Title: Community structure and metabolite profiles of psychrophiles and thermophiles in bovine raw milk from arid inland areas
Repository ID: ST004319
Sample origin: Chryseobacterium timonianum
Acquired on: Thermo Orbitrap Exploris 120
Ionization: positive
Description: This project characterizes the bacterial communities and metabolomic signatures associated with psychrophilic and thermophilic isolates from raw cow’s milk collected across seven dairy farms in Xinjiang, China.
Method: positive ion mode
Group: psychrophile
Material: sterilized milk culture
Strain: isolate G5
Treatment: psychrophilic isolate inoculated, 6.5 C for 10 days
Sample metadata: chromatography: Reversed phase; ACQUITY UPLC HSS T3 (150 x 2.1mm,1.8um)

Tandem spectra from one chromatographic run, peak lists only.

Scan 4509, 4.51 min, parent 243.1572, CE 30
139.9092 [84] 197.0125 [82] 243.1569 [999]

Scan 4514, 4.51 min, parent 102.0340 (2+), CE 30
56.9649 [185] 58.5047 [67] 59.0605 [112] 61.0076 [41] 67.5100 [141] 70.0127 [332] 79.0180 [999] 81.5205 [87] 85.0287 [47] 88.0232 [236] 90.5260 [259] 99.5311 [66] 102.0339 [63]

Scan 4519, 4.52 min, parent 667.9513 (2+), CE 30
184.1718 [663] 216.0246 [648] 476.3174 [714] 502.1004 [639] 868.5731 [999] 966.5065 [835] 1148.7391 [784] 1299.1554 [740]

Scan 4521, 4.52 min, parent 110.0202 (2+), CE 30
77.9989 [440] 87.0042 [999] 87.5055 [54] 88.0044 [71] 89.5069 [545] 98.5122 [565] 99.0134 [49] 99.5124 [74] 110.0203 [472] 113.9639 [267] 118.5279 [44] 131.9745 [146] 154.9906 [90]

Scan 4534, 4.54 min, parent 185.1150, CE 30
66.9202 [158] 70.0653 [159] 117.9798 [999] 122.8813 [162]

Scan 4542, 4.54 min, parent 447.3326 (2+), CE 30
107.3774 [185] 117.0010 [197] 140.1434 [999] 175.1430 [174] 218.6820 [201] 477.1771 [179] 529.9702 [196] 563.3122 [192] 566.1245 [179] 869.1503 [178]

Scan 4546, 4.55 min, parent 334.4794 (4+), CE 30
143.0945 [385] 145.0501 [136] 162.0759 [92] 184.1337 [224] 184.1703 [117] 193.1387 [591] 193.6409 [186] 196.0611 [85] 202.1081 [999] 203.1115 [133] 234.1771 [94] 245.1498 [166] 284.1864 [251] 284.6844 [360] 285.1862 [207] 302.1982 [336] 324.2151 [157] 345.2384 [238] 384.7344 [85] 434.7748 [85] 485.2864 [157] 585.3726 [115]

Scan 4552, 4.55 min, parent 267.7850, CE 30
150.1816 [395] 193.1397 [569] 202.1083 [999]

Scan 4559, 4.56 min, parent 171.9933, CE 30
46.0652 [999] 72.0447 [527] 89.0714 [917] 107.9510 [276] 130.9669 [750] 131.9302 [775] 148.9772 [733] 149.9407 [668] 171.9921 [177]

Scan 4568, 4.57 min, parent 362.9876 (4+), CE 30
202.1084 [999] 514.1500 [504] 974.0314 [512]

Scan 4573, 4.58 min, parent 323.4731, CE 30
81.0704 [613] 102.0917 [999] 123.1173 [982] 202.1090 [989] 205.1222 [362]

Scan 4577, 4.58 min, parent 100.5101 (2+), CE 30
56.9646 [71] 59.0605 [999] 60.0447 [113] 70.0126 [89] 74.5345 [59] 79.0182 [249] 83.3281 [69] 93.0059 [67] 146.3271 [65]

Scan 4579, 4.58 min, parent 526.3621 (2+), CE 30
244.4012 [852] 442.2610 [999]

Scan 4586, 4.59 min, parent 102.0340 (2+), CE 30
56.9649 [257] 58.5046 [43] 59.0605 [142] 60.0445 [50] 67.5101 [130] 70.0127 [283] 79.0180 [999] 81.5207 [229] 85.0286 [51] 88.0233 [198] 90.5260 [688] 91.0279 [49] 99.5313 [116] 102.0341 [508] 110.5418 [61] 111.0393 [88] 122.5474 [66]

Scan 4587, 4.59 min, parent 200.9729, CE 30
114.9719 [999]

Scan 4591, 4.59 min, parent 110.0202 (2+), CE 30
77.9989 [425] 87.0042 [999] 87.5055 [47] 88.0044 [73] 89.5069 [512] 98.5122 [575] 99.0135 [47] 99.5124 [72] 110.0202 [454] 113.9639 [259] 131.9745 [149] 154.9906 [84]

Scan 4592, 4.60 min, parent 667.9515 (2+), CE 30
147.4851 [621] 184.1684 [562] 202.1061 [566] 375.7609 [591] 467.3531 [640] 476.3132 [725] 506.0011 [544] 510.8829 [610] 517.3597 [999] 568.2024 [525] 755.6981 [671]

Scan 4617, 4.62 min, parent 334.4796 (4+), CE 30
144.3291 [493] 193.1374 [972] 202.1080 [999] 212.6762 [482] 302.1980 [568] 725.2363 [552] 918.5612 [509]

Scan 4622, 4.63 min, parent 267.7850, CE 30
81.0702 [659] 102.0918 [558] 123.1172 [999] 136.0631 [448] 145.0500 [333] 202.1082 [777] 213.1392 [360] 242.7596 [267]

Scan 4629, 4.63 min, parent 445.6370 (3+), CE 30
148.8815 [577] 149.0201 [818] 187.2490 [512] 202.1078 [999] 218.0517 [543] 234.1768 [710] 335.2325 [611] 390.7491 [504] 585.3778 [647]

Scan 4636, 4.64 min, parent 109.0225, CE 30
42.0340 [221] 77.9988 [381] 86.0065 [105] 87.0041 [999] 109.0226 [51]

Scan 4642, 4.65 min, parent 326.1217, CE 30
59.9549 [202] 112.0469 [190] 294.0949 [344] 326.1207 [999]

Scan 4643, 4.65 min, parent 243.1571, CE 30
55.3769 [31] 64.2479 [30] 90.0710 [30] 125.2534 [33] 153.6210 [33] 243.1572 [999]

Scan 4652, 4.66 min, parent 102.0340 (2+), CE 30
56.9649 [205] 58.5046 [54] 59.0605 [88] 67.5101 [124] 70.0127 [350] 79.0180 [999] 79.5197 [42] 81.5206 [103] 88.0233 [243] 90.5259 [295] 99.5312 [51] 102.0338 [75]

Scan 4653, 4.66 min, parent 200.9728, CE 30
50.0732 [880] 84.0810 [824] 98.0622 [826] 102.0925 [946] 114.9714 [985] 145.0513 [999]

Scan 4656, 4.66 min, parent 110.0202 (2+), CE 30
77.9988 [444] 87.0041 [999] 87.5055 [60] 88.0043 [69] 89.5068 [492] 98.5122 [541] 99.0136 [43] 99.5123 [79] 110.0202 [387] 113.9638 [257] 131.9744 [138] 154.9905 [72]

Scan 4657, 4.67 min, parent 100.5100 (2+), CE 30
59.0605 [999] 60.0443 [81] 68.0221 [60] 79.0179 [300] 84.3976 [65] 88.0232 [99] 90.5259 [156] 94.0002 [64]

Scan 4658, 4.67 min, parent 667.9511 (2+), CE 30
151.8354 [562] 184.1704 [999] 192.3876 [566] 199.9416 [698] 285.1849 [636] 291.9842 [593] 385.2717 [815] 388.8193 [771] 455.3007 [667] 485.2982 [629] 517.3511 [814] 959.5326 [646] 1163.2985 [750]

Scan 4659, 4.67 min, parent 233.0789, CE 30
50.7830 [910] 64.1417 [828] 66.1436 [852] 87.3913 [944] 94.0037 [724] 103.0728 [826] 115.3638 [999] 146.6651 [809] 162.9194 [793] 182.5501 [875]

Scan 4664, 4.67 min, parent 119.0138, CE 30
58.0652 [106] 59.0731 [168] 72.0810 [999] 73.0842 [92]

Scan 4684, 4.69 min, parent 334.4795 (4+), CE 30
193.1394 [818] 202.1083 [999] 306.0732 [506] 527.7596 [564]

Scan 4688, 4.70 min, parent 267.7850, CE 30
64.8966 [280] 81.0701 [618] 102.0916 [798] 123.1172 [999] 127.0187 [277] 130.1075 [251] 136.0621 [383] 172.9796 [291] 193.1395 [599] 198.0265 [282] 202.1073 [479]

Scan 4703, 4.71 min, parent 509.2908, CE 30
63.1693 [999] 118.3898 [822] 195.2097 [933] 339.1859 [885] 374.7235 [785]

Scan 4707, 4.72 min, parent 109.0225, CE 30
42.0340 [192] 77.9989 [379] 86.0065 [98] 87.0042 [999] 96.0094 [41]

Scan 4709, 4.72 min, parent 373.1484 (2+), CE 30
118.2785 [414] 174.9692 [999] 281.9201 [557] 477.4839 [531]

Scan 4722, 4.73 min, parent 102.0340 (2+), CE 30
56.9649 [188] 58.5047 [73] 59.0605 [129] 67.5100 [157] 70.0127 [345] 79.0180 [999] 81.5207 [124] 88.0233 [253] 90.5260 [313] 99.5309 [53] 102.0341 [80]

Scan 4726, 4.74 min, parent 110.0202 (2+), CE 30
77.9989 [437] 86.0066 [42] 87.0042 [999] 87.5056 [55] 88.0044 [63] 89.5069 [544] 90.0084 [41] 98.5122 [615] 99.0136 [46] 99.5124 [80] 110.0202 [457] 113.9639 [276] 131.9745 [145] 154.9906 [87]

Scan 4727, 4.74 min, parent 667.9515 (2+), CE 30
163.4258 [670] 184.1700 [999] 205.2359 [575] 284.1896 [733] 385.2682 [894] 444.8285 [724] 476.3264 [624]

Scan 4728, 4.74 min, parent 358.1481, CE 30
52.5610 [241] 52.6810 [262] 63.9846 [246] 71.4941 [275] 76.8774 [223] 90.4456 [292] 94.3491 [268] 106.2168 [258] 239.4019 [274] 358.1471 [999]

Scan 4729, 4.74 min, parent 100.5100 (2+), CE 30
58.2352 [57] 59.0605 [999] 60.0445 [99] 62.2823 [53] 64.3829 [51] 66.3736 [53] 70.0130 [94] 70.7602 [58] 77.5831 [55] 79.0181 [185] 83.0127 [52] 90.5263 [70] 134.9119 [53] 138.3879 [60]

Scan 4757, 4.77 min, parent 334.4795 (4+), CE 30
143.0945 [843] 193.1398 [530] 202.1083 [999] 228.2327 [703]

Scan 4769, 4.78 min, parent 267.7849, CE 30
81.0701 [654] 85.0651 [422] 102.0917 [674] 123.1172 [999] 136.0620 [423] 145.0504 [511] 202.1080 [639]

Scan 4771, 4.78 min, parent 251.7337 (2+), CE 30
57.0700 [387] 58.0654 [127] 59.0495 [57] 123.1173 [55] 155.9749 [62] 159.1262 [246] 171.1250 [41] 178.9914 [64] 193.0857 [116] 195.6708 [999] 196.1723 [242] 251.7342 [69] 261.8898 [41] 277.2161 [47] 284.9046 [115] 317.2424 [41] 373.3080 [298] 374.3111 [67] 390.3350 [389] 391.3386 [112]

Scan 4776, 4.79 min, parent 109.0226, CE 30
42.0339 [222] 77.0012 [40] 77.9988 [376] 86.0065 [108] 87.0041 [999] 109.0226 [41]

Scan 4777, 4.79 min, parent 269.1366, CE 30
51.9507 [113] 166.1107 [107] 167.7939 [107] 220.1506 [132] 269.1373 [999]

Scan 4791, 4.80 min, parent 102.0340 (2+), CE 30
56.9649 [286] 58.5046 [54] 59.0605 [198] 60.0445 [60] 67.5100 [123] 70.0127 [266] 79.0180 [999] 81.5206 [273] 85.0285 [51] 88.0232 [208] 90.5260 [728] 91.0278 [51] 99.5312 [137] 102.0340 [673] 110.5417 [60] 111.0391 [116] 122.5473 [111]

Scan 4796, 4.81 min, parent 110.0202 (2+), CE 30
77.9988 [438] 87.0041 [999] 87.5056 [56] 88.0043 [80] 89.5068 [510] 98.5122 [554] 99.0134 [41] 99.5124 [78] 110.0202 [418] 113.9638 [259] 131.9744 [140] 154.9905 [78]

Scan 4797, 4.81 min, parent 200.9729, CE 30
67.0542 [456] 81.0701 [999] 95.0859 [895] 114.9713 [609] 131.9744 [391]

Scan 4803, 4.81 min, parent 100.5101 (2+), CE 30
45.7035 [60] 59.0605 [999] 60.0446 [64] 70.0127 [61] 74.1765 [49] 79.0182 [177] 97.4905 [57] 107.4533 [58] 129.7036 [58]

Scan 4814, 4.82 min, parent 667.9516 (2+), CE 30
188.9814 [999] 300.5965 [800] 385.2701 [867] 460.7341 [954]

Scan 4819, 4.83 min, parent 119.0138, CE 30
58.0652 [85] 59.0731 [171] 72.0810 [999]

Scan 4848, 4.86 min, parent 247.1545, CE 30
71.2807 [139] 124.0871 [999] 188.9528 [134]

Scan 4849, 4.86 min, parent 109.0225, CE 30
42.0339 [187] 77.9988 [353] 86.0065 [105] 87.0041 [999] 96.0093 [42]

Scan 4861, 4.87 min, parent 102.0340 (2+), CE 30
56.9649 [316] 58.5046 [53] 59.0605 [246] 60.0445 [68] 67.5101 [112] 70.0127 [321] 79.0180 [999] 81.5207 [298] 85.0285 [62] 88.0233 [246] 90.5260 [820] 91.0280 [53] 99.0337 [47] 99.5312 [152] 102.0340 [772] 110.5418 [81] 111.0392 [121] 122.5473 [141]

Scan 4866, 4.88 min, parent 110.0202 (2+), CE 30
77.9988 [424] 87.0041 [999] 87.5054 [52] 88.0043 [76] 89.5068 [528] 98.5121 [581] 99.0136 [47] 99.5124 [82] 110.0202 [448] 113.9638 [253] 131.9744 [143] 154.9905 [82]

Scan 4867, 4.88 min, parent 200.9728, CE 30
46.5948 [622] 50.0673 [760] 67.7085 [849] 114.9715 [999] 132.5883 [756] 139.6100 [683] 154.0416 [918]

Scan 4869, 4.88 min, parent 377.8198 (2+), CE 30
84.0812 [195] 90.3516 [127] 123.1168 [299] 184.1331 [644] 202.1090 [169] 234.1782 [999] 234.6799 [381] 278.1100 [128] 302.1978 [296] 327.2283 [205] 482.1044 [148] 626.0837 [122]

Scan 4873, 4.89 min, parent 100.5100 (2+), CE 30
59.0605 [999] 60.0446 [185] 70.0129 [91] 78.1913 [50] 79.0180 [147] 90.5259 [59] 102.0334 [62] 128.6117 [53] 192.8556 [63]

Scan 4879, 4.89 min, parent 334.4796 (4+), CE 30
142.2493 [429] 202.1082 [999] 219.1769 [476] 265.6055 [519] 351.1084 [477] 1043.6353 [549]

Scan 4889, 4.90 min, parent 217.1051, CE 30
66.0731 [148] 159.9388 [190] 163.0934 [171] 188.1343 [164] 217.1052 [999]

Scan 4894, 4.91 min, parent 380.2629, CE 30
127.0202 [149] 135.0813 [150] 216.1683 [148] 216.9998 [140] 218.1539 [999] 219.1596 [251] 290.1727 [148] 328.7074 [173]

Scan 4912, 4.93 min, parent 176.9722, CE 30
78.3322 [866] 100.8611 [808] 114.9718 [999] 145.6414 [867] 146.7916 [791] 167.8566 [704]

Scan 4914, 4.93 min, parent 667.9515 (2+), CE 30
240.5716 [538] 262.3936 [590] 323.0032 [616] 868.5700 [999] 992.8860 [681] 1002.1171 [722] 1105.6290 [680]
